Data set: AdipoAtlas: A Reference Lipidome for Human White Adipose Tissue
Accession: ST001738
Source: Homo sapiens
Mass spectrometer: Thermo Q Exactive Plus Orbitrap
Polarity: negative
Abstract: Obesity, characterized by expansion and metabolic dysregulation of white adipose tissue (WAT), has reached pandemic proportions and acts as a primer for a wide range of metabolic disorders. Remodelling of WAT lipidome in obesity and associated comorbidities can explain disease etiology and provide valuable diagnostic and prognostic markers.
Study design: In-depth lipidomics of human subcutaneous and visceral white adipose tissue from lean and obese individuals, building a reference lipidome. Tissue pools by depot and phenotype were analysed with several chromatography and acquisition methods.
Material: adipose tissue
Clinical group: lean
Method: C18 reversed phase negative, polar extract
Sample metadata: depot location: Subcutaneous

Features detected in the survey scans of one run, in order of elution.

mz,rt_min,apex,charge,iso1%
197.902,1.49,2.6e5,-,-
241.144,1.49,7.3e4,-,-
321.116,1.49,6.5e4,-,-
249.153,1.49,6.0e4,-,-
205.936,1.49,3.9e4,-,-
113.926,1.50,4.7e4,-,-
288.936,1.50,4.2e4,-,-
359.871,1.50,3.7e4,-,-
188.951,1.51,3.9e4,-,-
119.907,1.52,6.0e4,-,-
144.923,1.54,2.2e5,-,-
134.894,1.54,1.1e5,-,-
166.051,1.54,8.5e4,-,-
118.927,1.54,5.5e4,-,-
122.894,1.54,5.4e4,-,-
280.192,1.54,4.6e4,-,-
136.891,1.54,3.8e4,-,-
202.929,1.54,3.7e4,-,-
221.082,1.55,1.1e6,-,-
129.936,1.55,1.7e5,-,-
262.933,1.55,8.8e4,-,-
261.851,1.55,3.5e4,-,-
163.897,1.57,1.1e5,-,-
174.926,1.57,5.9e4,-,-
117.928,1.59,2.2e5,-,-
221.842,1.59,3.4e4,-,-
187.942,1.60,9.0e4,-,-
298.110,1.60,6.5e4,-,-
117.919,1.60,4.0e4,-,-
222.085,1.61,1.5e5,-,-
289.069,1.61,9.2e4,1,17
199.076,1.61,6.9e4,-,-
211.134,1.61,6.6e4,-,-
196.885,1.62,6.3e4,-,-
152.978,1.62,6.2e4,-,-
173.926,1.62,4.9e5,-,-
288.936,1.62,5.1e4,-,-
129.867,1.62,4.4e4,-,-
157.863,1.62,4.3e4,-,-
199.851,1.62,3.4e4,-,-
297.106,1.63,3.7e5,-,-
150.983,1.63,2.6e5,-,-
163.847,1.63,6.1e4,-,-
176.962,1.63,5.9e4,-,-
115.920,1.64,1.0e6,-,-
134.988,1.64,9.1e4,-,-
228.960,1.64,6.7e4,-,-
290.197,1.64,4.1e4,-,-
395.005,1.64,3.9e4,-,-
231.871,1.64,3.4e4,-,-
114.934,1.65,9.8e4,-,-
213.873,1.65,5.6e4,-,-
210.949,1.65,3.4e4,-,-
268.868,1.66,4.1e4,-,-
231.931,1.67,2.1e5,-,-
288.936,1.67,4.6e4,-,-
213.149,1.67,3.9e4,-,-
132.868,1.68,8.0e5,-,-
235.926,1.68,7.0e5,-,-
127.870,1.68,2.5e5,-,-
339.074,1.68,6.0e4,-,-
197.808,1.68,5.2e4,-,-
180.982,1.68,4.7e4,-,-
207.102,1.68,4.7e4,-,-
307.856,1.72,8.4e4,-,-
223.902,1.72,4.1e4,-,-
165.894,1.72,3.8e4,-,-
146.938,1.73,9.5e5,-,-
219.862,1.73,8.7e4,-,-
103.920,1.73,7.7e4,-,-
163.941,1.73,6.4e4,-,-
239.903,1.73,5.9e4,-,-
295.091,1.73,5.0e4,-,-
148.919,1.73,4.6e4,-,-
179.936,1.73,4.3e4,-,-
145.931,1.73,4.1e4,-,-
207.931,1.74,5.1e5,-,-
193.087,1.74,1.7e5,1,12
229.874,1.74,8.2e4,-,-
125.899,1.74,4.9e4,-,-
159.860,1.74,3.4e4,-,-
253.144,1.75,1.0e5,-,-
233.930,1.75,5.7e4,-,-
219.845,1.75,5.2e4,-,-
353.143,1.75,4.3e4,-,-
132.868,1.75,8.5e5,-,-
217.865,1.75,5.3e5,-,-
125.873,1.75,3.8e5,-,-
205.839,1.75,3.5e5,-,-
207.836,1.75,3.2e5,-,-
173.118,1.75,3.0e5,1,11
123.902,1.75,1.4e5,-,-
209.834,1.75,1.2e5,-,-
229.144,1.75,8.5e4,-,-
161.850,1.75,6.6e4,-,-
243.160,1.76,4.3e4,-,-
236.929,1.76,4.0e4,-,-
207.976,1.77,7.3e4,-,-
246.886,1.78,3.8e4,-,-
261.067,1.78,3.5e4,-,-
